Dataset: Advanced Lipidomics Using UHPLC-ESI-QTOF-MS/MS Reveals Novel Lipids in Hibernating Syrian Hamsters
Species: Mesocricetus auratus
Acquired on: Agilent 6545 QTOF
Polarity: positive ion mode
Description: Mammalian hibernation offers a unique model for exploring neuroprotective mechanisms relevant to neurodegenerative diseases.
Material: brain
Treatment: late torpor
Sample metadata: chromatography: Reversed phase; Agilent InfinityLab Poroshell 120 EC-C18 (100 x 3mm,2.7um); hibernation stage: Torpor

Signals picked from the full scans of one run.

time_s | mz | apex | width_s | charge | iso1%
403 | 140.002 | 6.4e2 | 8 | - | -
403 | 318.278 | 5.9e2 | 184 | - | -
403 | 166.086 | 5.6e2 | 57 | - | -
404 | 114.110 | 8.9e2 | 127 | - | -
404 | 838.539 | 7.9e2 | 7 | 1 | 44
404 | 696.625 | 4.7e2 | 24 | - | -
405 | 202.180 | 5.5e2 | 51 | - | -
405 | 179.036 | 4.8e2 | 27 | - | -
407 | 788.522 | 1.8e3 | 8 | 1 | 58
407 | 190.126 | 6.1e2 | 146 | - | -
408 | 551.503 | 1.6e3 | 9 | 1 | 47
408 | 833.513 | 6.8e2 | 9 | - | -
408 | 855.495 | 5.1e2 | 6 | - | -
409 | 746.612 | 1.0e3 | 7 | 1 | 43
409 | 352.975 | 4.8e2 | 67 | - | -
410 | 762.507 | 9.7e2 | 7 | 1 | 63
410 | 171.156 | 8.0e2 | 194 | - | -
410 | 718.538 | 6.0e2 | 15 | - | -
410 | 768.595 | 4.6e2 | 5 | - | -
412 | 806.569 | 2.5e3 | 8 | 1 | 54
413 | 627.533 | 5.5e2 | 9 | - | -
413 | 132.139 | 4.6e2 | 42 | - | -
413 | 172.096 | 4.6e2 | 42 | - | -
414 | 120.983 | 5.4e2 | 33 | - | -
414 | 144.102 | 4.7e2 | 44 | - | -
416 | 880.585 | 4.8e2 | 4 | - | -
417 | 314.933 | 5.1e2 | 58 | - | -
417 | 342.266 | 4.8e2 | 11 | - | -
418 | 881.512 | 9.7e2 | 9 | 1 | 67
419 | 859.530 | 1.6e3 | 10 | 1 | 57
419 | 497.465 | 8.5e2 | 25 | - | -
419 | 232.930 | 7.9e2 | 297 | - | -
419 | 333.299 | 5.9e2 | 36 | - | -
419 | 151.121 | 5.4e2 | 14 | - | -
419 | 246.928 | 5.1e2 | 41 | - | -
419 | 329.160 | 5.0e2 | 11 | - | -
420 | 651.534 | 2.7e3 | 7 | 1 | 39
420 | 933.545 | 1.5e3 | 6 | 1 | 47
420 | 911.563 | 1.4e3 | 6 | 1 | 46
420 | 955.527 | 7.5e2 | 7 | 1 | 58
420 | 928.591 | 6.9e2 | 8 | 1 | 67
420 | 837.547 | 6.0e2 | 8 | - | -
420 | 119.050 | 4.5e2 | 17 | - | -
422 | 689.523 | 4.9e2 | 40 | - | -
423 | 764.522 | 9.9e2 | 9 | 1 | 50
424 | 495.488 | 6.9e2 | 31 | - | -
424 | 101.060 | 6.0e2 | 35 | - | -
425 | 752.600 | 1.5e3 | 7 | 1 | 56
425 | 854.540 | 1.0e3 | 7 | 1 | 69
425 | 178.125 | 1.0e3 | 33 | - | -
425 | 810.575 | 8.7e2 | 7 | 1 | 40
425 | 783.571 | 5.1e2 | 9 | - | -
425 | 138.055 | 4.9e2 | 11 | - | -
426 | 838.539 | 6.0e2 | 8 | 1 | 60
426 | 354.948 | 4.8e2 | 17 | - | -
427 | 551.504 | 1.4e3 | 8 | 1 | 51
427 | 510.488 | 9.9e2 | 7 | - | -
428 | 568.540 | 2.7e3 | 10 | 1 | 40
428 | 603.534 | 1.8e3 | 7 | 1 | 39
428 | 532.470 | 6.3e2 | 7 | 1 | 39
428 | 152.143 | 6.3e2 | 12 | - | -
428 | 492.476 | 6.1e2 | 7 | - | -
429 | 131.006 | 5.2e2 | 30 | - | -
429 | 109.101 | 5.0e2 | 30 | - | -
430 | 590.598 | 1.1e3 | 23 | - | -
430 | 885.547 | 5.5e2 | 10 | 1 | 82
430 | 180.126 | 5.0e2 | 34 | - | -
431 | 756.554 | 2.0e3 | 16 | - | -
431 | 468.488 | 6.4e2 | 22 | - | -
431 | 610.576 | 6.0e2 | 19 | - | -
431 | 814.541 | 5.6e2 | 14 | - | -
431 | 284.179 | 5.0e2 | 21 | - | -
432 | 181.170 | 5.4e2 | 25 | - | -
433 | 457.288 | 5.0e2 | 22 | - | -
434 | 165.965 | 4.6e2 | 44 | - | -
435 | 415.274 | 3.1e3 | 15 | - | -
435 | 396.308 | 2.8e3 | 15 | - | -
435 | 713.567 | 2.0e3 | 14 | - | -
435 | 762.630 | 8.0e2 | 4 | - | -
435 | 1016.504 | 7.7e2 | 8 | 1 | 75
435 | 1029.520 | 6.3e2 | 8 | 1 | 66
435 | 548.503 | 6.1e2 | 90 | - | -
436 | 1013.530 | 2.3e3 | 8 | 1 | 53
436 | 1119.475 | 2.0e3 | 8 | 1 | 76
436 | 771.514 | 1.7e3 | 9 | 1 | 50
436 | 658.521 | 1.2e3 | 7 | - | -
436 | 686.556 | 1.1e3 | 8 | - | -
436 | 793.496 | 1.0e3 | 9 | - | -
436 | 953.509 | 1.0e3 | 8 | 1 | 54
436 | 761.627 | 9.8e2 | 6 | - | -
436 | 667.527 | 9.5e2 | 8 | 1 | 51
436 | 1039.525 | 8.5e2 | 7 | - | -
436 | 749.533 | 7.0e2 | 7 | - | -
436 | 794.569 | 6.8e2 | 6 | - | -
436 | 857.589 | 6.0e2 | 6 | - | -
436 | 925.516 | 5.9e2 | 5 | - | -
436 | 750.534 | 5.5e2 | 4 | - | -
436 | 1035.513 | 5.3e2 | 6 | - | -
436 | 416.372 | 4.6e2 | 32 | - | -
436 | 583.325 | 4.6e2 | 5 | - | -
437 | 973.516 | 1.8e3 | 8 | 1 | 57
437 | 672.537 | 1.7e3 | 9 | 1 | 50
437 | 832.583 | 1.6e3 | 7 | 1 | 44
437 | 459.324 | 9.9e2 | 13 | - | -
437 | 757.557 | 9.7e2 | 17 | - | -
437 | 651.534 | 9.2e2 | 22 | - | -
437 | 881.601 | 8.0e2 | 7 | - | -
437 | 620.468 | 7.1e2 | 6 | - | -
437 | 384.335 | 6.5e2 | 8 | - | -
437 | 169.967 | 5.9e2 | 8 | - | -
437 | 744.556 | 5.6e2 | 15 | - | -
437 | 1201.477 | 5.2e2 | 6 | - | -
437 | 226.183 | 4.6e2 | 9 | - | -
437 | 890.637 | 4.5e2 | 7 | - | -
438 | 381.315 | 1.6e3 | 8 | - | -
438 | 383.330 | 1.5e3 | 7 | - | -
438 | 782.569 | 1.3e3 | 9 | 1 | 44
438 | 699.551 | 9.1e2 | 17 | - | -
438 | 564.431 | 8.6e2 | 10 | - | -
438 | 386.380 | 6.7e2 | 14 | - | -
438 | 587.461 | 6.4e2 | 14 | - | -
438 | 652.538 | 6.3e2 | 18 | - | -
438 | 410.436 | 5.2e2 | 46 | - | -
438 | 404.387 | 5.1e2 | 5 | - | -
439 | 544.456 | 2.0e3 | 20 | 1 | 39
439 | 742.583 | 1.9e3 | 7 | 1 | 41
439 | 382.318 | 7.9e2 | 5 | - | -
439 | 385.345 | 7.8e2 | 7 | - | -
439 | 263.081 | 6.9e2 | 13 | - | -
439 | 591.601 | 5.9e2 | 18 | - | -
439 | 814.607 | 5.7e2 | 8 | - | -
440 | 728.520 | 2.3e3 | 10 | 1 | 65
440 | 724.569 | 1.2e3 | 11 | - | -
440 | 132.102 | 8.7e2 | 30 | - | -
440 | 397.305 | 7.9e2 | 14 | - | -
440 | 559.431 | 6.3e2 | 24 | - | -
440 | 334.223 | 5.8e2 | 110 | - | -
440 | 226.988 | 5.3e2 | 22 | - | -
441 | 800.636 | 1.6e3 | 9 | 1 | 47
441 | 416.277 | 9.4e2 | 14 | - | -
441 | 421.362 | 8.0e2 | 16 | - | -
442 | 728.586 | 7.8e2 | 57 | - | -
442 | 252.159 | 6.1e2 | 52 | - | -
442 | 641.544 | 5.6e2 | 22 | - | -
442 | 673.463 | 4.9e2 | 9 | - | -
442 | 493.419 | 4.6e2 | 10 | - | -
443 | 894.596 | 3.1e3 | 11 | 1 | 63
443 | 714.570 | 1.1e3 | 14 | - | -
443 | 666.602 | 9.1e2 | 19 | 1 | 69
443 | 367.270 | 7.2e2 | 100 | - | -
444 | 905.292 | 2.9e3 | 7 | 1 | 85
444 | 864.265 | 2.6e3 | 7 | 1 | 85
444 | 1090.436 | 1.7e3 | 18 | 1 | 62
444 | 443.344 | 9.2e2 | 64 | - | -
444 | 892.617 | 8.0e2 | 6 | 1 | 67
444 | 1172.438 | 6.6e2 | 15 | 1 | 68
444 | 918.463 | 6.1e2 | 12 | - | -
444 | 425.331 | 6.0e2 | 7 | - | -
444 | 361.223 | 6.0e2 | 131 | - | -
444 | 1066.493 | 5.9e2 | 12 | - | -
444 | 683.561 | 5.6e2 | 6 | - | -
444 | 383.268 | 5.4e2 | 18 | - | -
444 | 669.577 | 5.0e2 | 30 | - | -
444 | 484.384 | 4.7e2 | 8 | - | -
445 | 585.482 | 1.7e3 | 29 | 1 | 39
445 | 558.485 | 1.4e3 | 8 | 1 | 42
445 | 965.484 | 8.9e2 | 16 | 1 | 47
445 | 1000.475 | 8.6e2 | 18 | 1 | 69
445 | 171.155 | 8.3e2 | 125 | - | -
445 | 515.347 | 7.9e2 | 38 | - | -
445 | 987.470 | 7.6e2 | 20 | - | -
445 | 874.497 | 7.3e2 | 17 | - | -
445 | 988.496 | 7.2e2 | 26 | - | -
445 | 400.292 | 7.0e2 | 139 | - | -
445 | 170.998 | 6.9e2 | 16 | - | -
445 | 875.498 | 6.5e2 | 25 | - | -
445 | 465.330 | 5.5e2 | 11 | - | -
445 | 1069.469 | 5.4e2 | 16 | - | -
445 | 883.605 | 4.6e2 | 13 | - | -
446 | 722.553 | 3.7e3 | 8 | 1 | 47
446 | 700.570 | 2.3e3 | 9 | 1 | 38
446 | 536.503 | 1.6e3 | 8 | 1 | 50
446 | 518.492 | 1.1e3 | 8 | - | -
446 | 942.481 | 9.4e2 | 20 | - | -
446 | 944.478 | 8.5e2 | 18 | - | -
446 | 896.479 | 7.8e2 | 15 | 1 | 61
446 | 682.557 | 7.6e2 | 8 | - | -
446 | 1672.076 | 6.7e2 | 9 | 1 | 85
446 | 665.445 | 5.9e2 | 8 | - | -
446 | 471.323 | 5.2e2 | 23 | - | -
446 | 916.576 | 4.9e2 | 9 | - | -
446 | 1016.495 | 4.9e2 | 4 | - | -
446 | 1044.429 | 4.6e2 | 8 | - | -
447 | 603.534 | 1.8e3 | 11 | 1 | 47
447 | 272.259 | 7.0e2 | 205 | - | -
447 | 566.428 | 6.0e2 | 129 | - | -
447 | 911.479 | 4.7e2 | 12 | - | -
447 | 559.376 | 4.5e2 | 16 | - | -
447 | 866.026 | 4.5e2 | 7 | - | -
448 | 882.601 | 7.0e2 | 17 | - | -
449 | 828.474 | 1.9e3 | 17 | 1 | 48
449 | 861.535 | 1.3e3 | 13 | - | -
449 | 240.154 | 6.7e2 | 54 | - | -
449 | 1574.912 | 6.3e2 | 5 | 1 | 101
449 | 1597.896 | 5.9e2 | 7 | - | -
449 | 960.449 | 5.5e2 | 17 | - | -
449 | 204.123 | 5.3e2 | 37 | - | -
449 | 1082.485 | 4.8e2 | 8 | - | -
450 | 273.185 | 7.5e2 | 67 | - | -
450 | 772.528 | 6.7e2 | 6 | 1 | 58
450 | 978.475 | 5.0e2 | 13 | - | -
450 | 521.337 | 4.6e2 | 14 | - | -
451 | 943.484 | 5.2e2 | 18 | - | -
451 | 300.289 | 4.7e2 | 5 | - | -
452 | 910.476 | 7.3e2 | 19 | - | -
452 | 542.513 | 6.2e2 | 11 | - | -
452 | 413.266 | 5.9e2 | 98 | - | -
452 | 746.512 | 5.8e2 | 7 | - | -
452 | 202.962 | 5.0e2 | 18 | - | -
452 | 850.607 | 4.5e2 | 4 | - | -
453 | 1235.843 | 3.3e3 | 7 | 1 | 88
453 | 1194.817 | 1.5e3 | 7 | 1 | 73
453 | 751.571 | 1.1e3 | 10 | 1 | 55
453 | 468.488 | 6.9e2 | 43 | - | -
453 | 799.548 | 5.3e2 | 6 | - | -
453 | 821.529 | 5.3e2 | 5 | - | -
453 | 857.600 | 4.9e2 | 10 | - | -
454 | 132.138 | 5.9e2 | 24 | - | -
455 | 242.976 | 5.2e2 | 9 | - | -
455 | 466.370 | 4.8e2 | 27 | - | -
455 | 385.300 | 4.6e2 | 34 | - | -
456 | 122.054 | 5.1e2 | 18 | - | -
456 | 337.147 | 4.9e2 | 21 | - | -
456 | 228.983 | 4.7e2 | 10 | - | -
457 | 370.387 | 5.8e2 | 25 | - | -
457 | 374.328 | 5.4e2 | 5 | - | -
457 | 457.410 | 5.4e2 | 74 | - | -
457 | 103.956 | 5.3e2 | 29 | - | -
457 | 301.222 | 4.7e2 | 15 | - | -
458 | 736.577 | 6.3e2 | 4 | - | -
458 | 138.092 | 4.9e2 | 5 | - | -
458 | 499.408 | 4.7e2 | 28 | - | -
458 | 160.973 | 4.5e2 | 6 | - | -
459 | 898.607 | 9.4e2 | 8 | - | -
459 | 884.519 | 6.3e2 | 8 | - | -
459 | 175.119 | 4.9e2 | 11 | - | -
460 | 854.567 | 2.1e3 | 9 | 1 | 59
460 | 996.433 | 2.0e3 | 9 | 1 | 59
460 | 850.475 | 1.8e3 | 10 | 1 | 57
460 | 862.539 | 1.6e3 | 10 | 1 | 65
460 | 1528.035 | 1.2e3 | 7 | 1 | 94
460 | 802.476 | 9.4e2 | 8 | - | -
460 | 824.459 | 7.2e2 | 4 | - | -
460 | 866.445 | 6.9e2 | 6 | - | -
460 | 319.284 | 6.6e2 | 90 | - | -
460 | 930.479 | 6.3e2 | 8 | - | -
460 | 336.311 | 5.8e2 | 123 | - | -
460 | 1600.057 | 5.2e2 | 8 | 1 | 86
460 | 714.571 | 4.5e2 | 10 | - | -
461 | 890.489 | 3.0e3 | 9 | 1 | 51
461 | 848.478 | 1.0e3 | 10 | 1 | 61
461 | 906.478 | 9.9e2 | 8 | 1 | 44
461 | 893.465 | 8.5e2 | 9 | 1 | 56
461 | 1078.436 | 8.3e2 | 8 | - | -
461 | 459.326 | 6.3e2 | 6 | - | -
461 | 383.268 | 6.1e2 | 6 | - | -
461 | 616.464 | 5.7e2 | 28 | - | -
461 | 972.491 | 5.2e2 | 6 | - | -
461 | 318.279 | 5.1e2 | 55 | - | -
461 | 1550.018 | 4.8e2 | 4 | - | -
462 | 810.523 | 3.6e3 | 22 | 1 | 50
462 | 916.483 | 1.2e3 | 8 | 1 | 60
462 | 178.123 | 1.1e3 | 12 | - | -
462 | 586.474 | 5.5e2 | 7 | - | -
463 | 832.507 | 1.7e3 | 21 | 1 | 48
463 | 400.344 | 7.2e2 | 114 | - | -
463 | 110.084 | 5.7e2 | 8 | - | -
463 | 462.289 | 5.7e2 | 93 | - | -
463 | 397.305 | 4.7e2 | 12 | - | -
463 | 263.081 | 4.5e2 | 23 | - | -
464 | 210.113 | 7.2e2 | 40 | - | -
464 | 875.246 | 6.9e2 | 7 | 1 | 62
464 | 355.368 | 6.0e2 | 98 | - | -
464 | 936.491 | 5.9e2 | 21 | - | -
465 | 784.639 | 2.5e3 | 9 | 1 | 45
465 | 834.220 | 6.4e2 | 13 | - | -
465 | 172.097 | 5.3e2 | 22 | - | -
466 | 794.611 | 3.0e3 | 8 | 1 | 53
466 | 574.460 | 2.9e3 | 8 | 1 | 38
466 | 816.622 | 2.7e3 | 11 | - | -
466 | 748.568 | 2.5e3 | 9 | 1 | 51
466 | 896.550 | 1.9e3 | 9 | 1 | 52
466 | 726.587 | 1.3e3 | 11 | - | -
466 | 854.489 | 9.7e2 | 25 | 1 | 66
466 | 636.577 | 8.0e2 | 31 | 1 | 55
466 | 433.284 | 7.0e2 | 299 | - | -
466 | 978.552 | 5.1e2 | 7 | - | -
466 | 950.509 | 4.9e2 | 7 | - | -
467 | 721.548 | 1.6e3 | 8 | 1 | 38
467 | 886.554 | 1.5e3 | 7 | 1 | 53
467 | 712.488 | 8.1e2 | 7 | - | -
467 | 992.496 | 6.6e2 | 6 | - | -
467 | 820.525 | 5.5e2 | 5 | - | -
467 | 889.530 | 4.7e2 | 4 | - | -
467 | 620.572 | 4.6e2 | 7 | - | -
468 | 178.133 | 7.3e2 | 20 | - | -
468 | 540.303 | 5.2e2 | 7 | - | -
468 | 912.549 | 5.1e2 | 8 | - | -
469 | 856.506 | 1.4e3 | 23 | 1 | 50
469 | 741.598 | 6.6e2 | 19 | - | -
469 | 144.928 | 4.5e2 | 6 | - | -
470 | 798.645 | 3.0e3 | 8 | 1 | 55
470 | 780.634 | 2.3e3 | 8 | 1 | 49
470 | 820.626 | 1.8e3 | 9 | 1 | 58
470 | 748.527 | 1.6e3 | 10 | 1 | 57
470 | 922.565 | 1.2e3 | 8 | 1 | 53
470 | 345.232 | 6.4e2 | 63 | - | -
470 | 874.495 | 5.4e2 | 17 | - | -
470 | 1091.441 | 4.6e2 | 11 | - | -
471 | 848.591 | 1.3e3 | 10 | 1 | 61
471 | 547.399 | 1.2e3 | 26 | - | -
471 | 1022.447 | 8.8e2 | 11 | - | -
471 | 170.998 | 7.9e2 | 34 | - | -
471 | 606.457 | 7.3e2 | 34 | - | -
471 | 228.195 | 5.9e2 | 89 | - | -
471 | 569.383 | 5.5e2 | 28 | - | -
471 | 835.220 | 5.1e2 | 12 | - | -
471 | 723.511 | 4.6e2 | 60 | - | -
472 | 834.516 | 3.4e3 | 17 | 1 | 58
472 | 916.504 | 6.8e2 | 9 | 1 | 60
472 | 571.429 | 6.4e2 | 46 | - | -
472 | 409.372 | 6.3e2 | 98 | - | -
473 | 393.297 | 7.4e2 | 87 | - | -
473 | 428.376 | 6.9e2 | 196 | - | -
473 | 154.141 | 4.6e2 | 8 | - | -
474 | 878.489 | 8.9e2 | 18 | 1 | 50
474 | 477.310 | 6.4e2 | 27 | - | -
474 | 386.381 | 5.0e2 | 95 | - | -
475 | 251.185 | 5.7e2 | 24 | - | -
475 | 484.384 | 5.4e2 | 28 | - | -
475 | 214.982 | 4.6e2 | 16 | - | -
476 | 445.372 | 1.3e3 | 7 | 1 | 33
476 | 629.550 | 6.4e2 | 12 | - | -
476 | 385.179 | 5.3e2 | 10 | - | -
477 | 144.102 | 5.2e2 | 24 | - | -
478 | 582.556 | 1.2e3 | 8 | 1 | 51
478 | 524.603 | 5.7e2 | 21 | - | -
478 | 499.408 | 4.8e2 | 12 | - | -
479 | 605.453 | 1.4e3 | 30 | - | -
479 | 816.554 | 9.1e2 | 9 | 1 | 54
479 | 548.403 | 5.8e2 | 26 | - | -
479 | 337.147 | 5.6e2 | 40 | - | -
480 | 798.575 | 3.6e3 | 7 | 1 | 47
480 | 866.638 | 3.5e3 | 8 | 1 | 71
480 | 747.565 | 2.9e3 | 7 | - | -
480 | 830.567 | 2.2e3 | 9 | 1 | 52
480 | 706.538 | 1.1e3 | 11 | - | -
480 | 178.125 | 1.1e3 | 33 | - | -
480 | 654.602 | 9.3e2 | 27 | 1 | 61
480 | 577.518 | 7.0e2 | 12 | 1 | 56
480 | 869.465 | 5.9e2 | 7 | - | -
480 | 374.327 | 5.6e2 | 19 | - | -
480 | 964.487 | 5.4e2 | 4 | - | -
480 | 749.570 | 5.2e2 | 5 | - | -
480 | 749.615 | 5.0e2 | 8 | - | -
480 | 410.323 | 4.6e2 | 11 | - | -
480 | 778.476 | 4.5e2 | 5 | - | -
481 | 717.526 | 2.6e3 | 8 | 1 | 30
481 | 866.488 | 1.6e3 | 8 | 1 | 51
481 | 858.601 | 7.5e2 | 11 | 1 | 49
481 | 824.478 | 7.1e2 | 8 | - | -
481 | 509.503 | 5.6e2 | 44 | - | -
481 | 458.324 | 4.8e2 | 5 | - | -
482 | 734.612 | 1.3e3 | 9 | 1 | 55
482 | 972.433 | 1.3e3 | 8 | 1 | 51
482 | 826.475 | 9.7e2 | 9 | 1 | 56
482 | 862.554 | 9.5e2 | 12 | 1 | 50
482 | 760.486 | 7.0e2 | 13 | - | -
482 | 821.586 | 5.7e2 | 16 | - | -
482 | 501.383 | 5.7e2 | 248 | - | -
482 | 232.930 | 5.4e2 | 59 | - | -
482 | 273.229 | 5.0e2 | 36 | - | -
483 | 702.586 | 8.6e2 | 7 | - | -
483 | 166.086 | 5.3e2 | 9 | - | -
483 | 707.542 | 5.0e2 | 7 | - | -
484 | 724.569 | 8.1e2 | 10 | - | -
484 | 641.546 | 5.2e2 | 10 | - | -
485 | 739.570 | 1.2e3 | 8 | - | -
485 | 122.054 | 7.5e2 | 16 | - | -
486 | 880.553 | 1.2e3 | 8 | - | -
486 | 738.624 | 1.2e3 | 9 | 1 | 50
486 | 694.618 | 7.8e2 | 29 | - | -
486 | 820.626 | 6.3e2 | 8 | - | -
486 | 962.558 | 6.1e2 | 4 | - | -
486 | 154.142 | 5.1e2 | 37 | - | -
487 | 558.425 | 9.0e2 | 170 | - | -
487 | 780.630 | 8.5e2 | 9 | 1 | 63
487 | 798.644 | 7.9e2 | 10 | 1 | 59
488 | 778.614 | 2.3e3 | 11 | 1 | 60
489 | 823.511 | 2.0e3 | 18 | 1 | 71
